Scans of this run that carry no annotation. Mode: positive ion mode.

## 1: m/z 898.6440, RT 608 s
strong (>30%): 576.503 598.487 599.494 600.504 601.510 602.519 603.523 881.745
medium (5-30%): 575.499 577.509 597.486 625.510 626.518 880.741

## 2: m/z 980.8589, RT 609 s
strong (>30%): 102.129 980.861
medium (5-30%): 963.737
weak (<5%): 60.083 291.233 655.495

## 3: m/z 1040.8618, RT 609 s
strong (>30%): 88.113 184.073 212.147 848.773 852.743 980.704 1023.650 1023.693
medium (5-30%): 117.146 195.124 211.194 237.084 854.720 987.740

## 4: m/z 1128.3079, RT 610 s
strong (>30%): 1128.313
medium (5-30%): 355.069 429.089
weak (<5%): 221.082 266.998 281.054 295.102 299.066 341.014 503.106 577.126 1040.872 1040.937 1111.298

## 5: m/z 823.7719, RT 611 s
strong (>30%): 522.458 523.467 524.470 525.477 526.481 547.470 548.471 549.478 550.481 551.492 552.494 577.507 578.511 579.523

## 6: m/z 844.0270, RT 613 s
strong (>30%): 184.068 544.534 546.555

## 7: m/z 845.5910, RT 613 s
strong (>30%): 547.468 549.489 573.484 575.506 577.516 578.521 758.571
medium (5-30%): 523.456 573.507 576.499 601.508 758.604 810.692

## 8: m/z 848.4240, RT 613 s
strong (>30%): 548.474 549.485 550.490 573.485 574.489 575.498 576.505 602.520
medium (5-30%): 547.470 551.493 577.509 601.517 603.525 830.725

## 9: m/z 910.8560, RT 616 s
strong (>30%): 589.517 611.499 892.845 893.755
medium (5-30%): 563.498 575.503 577.515 587.505 601.516 613.516 623.501 625.518 637.519 651.529

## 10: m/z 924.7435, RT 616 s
strong (>30%): 576.503 577.509 578.520 579.521 601.515 602.520 603.524 604.534 624.502 625.510 626.518 627.527 651.522 907.762

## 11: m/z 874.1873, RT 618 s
strong (>30%): 574.488 575.500 576.503 578.519 599.500 600.504 856.742
medium (5-30%): 573.485 577.515 601.516 602.518 838.732
weak (<5%): 261.221 313.273

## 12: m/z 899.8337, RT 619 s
strong (>30%): 599.500 600.503 601.515 602.518 604.534 882.757
medium (5-30%): 575.501 576.504 603.532 625.515 626.519 628.534 864.748 896.884

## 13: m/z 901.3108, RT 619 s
strong (>30%): 600.504 601.510 602.519 603.524 883.761
medium (5-30%): 575.499 576.503 577.508 599.500 604.535 605.537 626.520 627.523 865.751

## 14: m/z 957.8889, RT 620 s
strong (>30%): 88.114 102.129
medium (5-30%): 89.117 103.132 940.764
weak (<5%): 954.776

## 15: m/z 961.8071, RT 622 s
strong (>30%): 961.803
medium (5-30%): 102.130 130.159 264.271 616.531 879.731 879.755 903.726 903.765 926.803 943.861 944.768
weak (<5%): 614.612 616.518

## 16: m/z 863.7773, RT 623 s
strong (>30%): 549.485 551.502 575.499 577.515 603.538 863.768
medium (5-30%): 237.220 265.248 313.279 563.515 589.509
weak (<5%): 339.285 590.515 828.729

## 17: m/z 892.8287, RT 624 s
strong (>30%): 892.820
medium (5-30%): 88.114 577.520 579.518 579.547 589.512 827.644 857.697
weak (<5%): 323.094 601.515 605.551 619.523 845.622 875.713

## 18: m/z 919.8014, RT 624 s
strong (>30%): 88.114
medium (5-30%): 89.117 603.530 604.526 606.546 637.432
weak (<5%): 264.276 521.501 577.516 605.549 605.565 663.424

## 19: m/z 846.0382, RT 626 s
strong (>30%): 369.357 758.557
medium (5-30%): 184.075 229.194 252.262 546.484 546.543 546.569 758.596 828.822
weak (<5%): 601.517

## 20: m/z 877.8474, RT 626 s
strong (>30%): 576.504 577.508 578.515 579.523 580.526 602.520 603.524 604.527
medium (5-30%): 575.499 601.516 605.540 606.541 860.762
weak (<5%): 842.754

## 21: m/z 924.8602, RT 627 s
strong (>30%): 577.516 603.531 625.516 907.769
medium (5-30%): 203.180 269.226 287.237 339.289 341.305 601.517 605.547 623.501 627.532 651.532

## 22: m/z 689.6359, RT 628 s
strong (>30%): 369.350 370.354
medium (5-30%): 367.332 368.338
weak (<5%): 135.117 147.118 161.133 175.148 233.229 244.215 369.172 672.575

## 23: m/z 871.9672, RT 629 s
strong (>30%): 572.456 572.580 574.491 575.514 600.512 600.617 601.521 784.590 854.752
medium (5-30%): 573.466 576.493 576.523 598.476 599.505

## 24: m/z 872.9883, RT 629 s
strong (>30%): 573.484 575.503 599.499 855.737
medium (5-30%): 551.496 571.467 577.513 601.516 603.540 785.588 837.748
weak (<5%): 261.222 549.483 605.539

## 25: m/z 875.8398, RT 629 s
strong (>30%): 575.499 576.503 577.515 578.518 601.515 602.518
medium (5-30%): 263.237 603.532 604.534 840.747 858.757 872.966
weak (<5%): 265.253 574.487

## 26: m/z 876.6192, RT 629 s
strong (>30%): 575.500 576.503 577.510 578.520 579.522 601.516 602.519 603.523
medium (5-30%): 604.532 605.538 858.757 859.758
weak (<5%): 263.236 265.252

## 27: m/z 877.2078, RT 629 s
strong (>30%): 576.504 577.509 578.519 579.522 602.519 603.523
medium (5-30%): 575.501 601.515 604.533 605.537 859.761
weak (<5%): 263.236 841.748 873.974

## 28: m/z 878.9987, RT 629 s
strong (>30%): 577.507 578.510 579.517 580.525 581.529 603.520 604.526 605.530
medium (5-30%): 575.496 576.503 602.519 606.543 607.545 861.764

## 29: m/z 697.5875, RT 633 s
strong (>30%): 369.352 697.583
weak (<5%): 109.099 600.475

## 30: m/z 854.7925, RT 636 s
strong (>30%): 580.525 854.792
medium (5-30%): 552.497 553.512 554.513 555.515 578.527 579.521 581.531
weak (<5%): 551.491 580.587 581.505 581.570 852.006

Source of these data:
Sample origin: Homo sapiens
Sample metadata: clinical group: metabolic syndrome; material: plasma; time: visit 3
Title: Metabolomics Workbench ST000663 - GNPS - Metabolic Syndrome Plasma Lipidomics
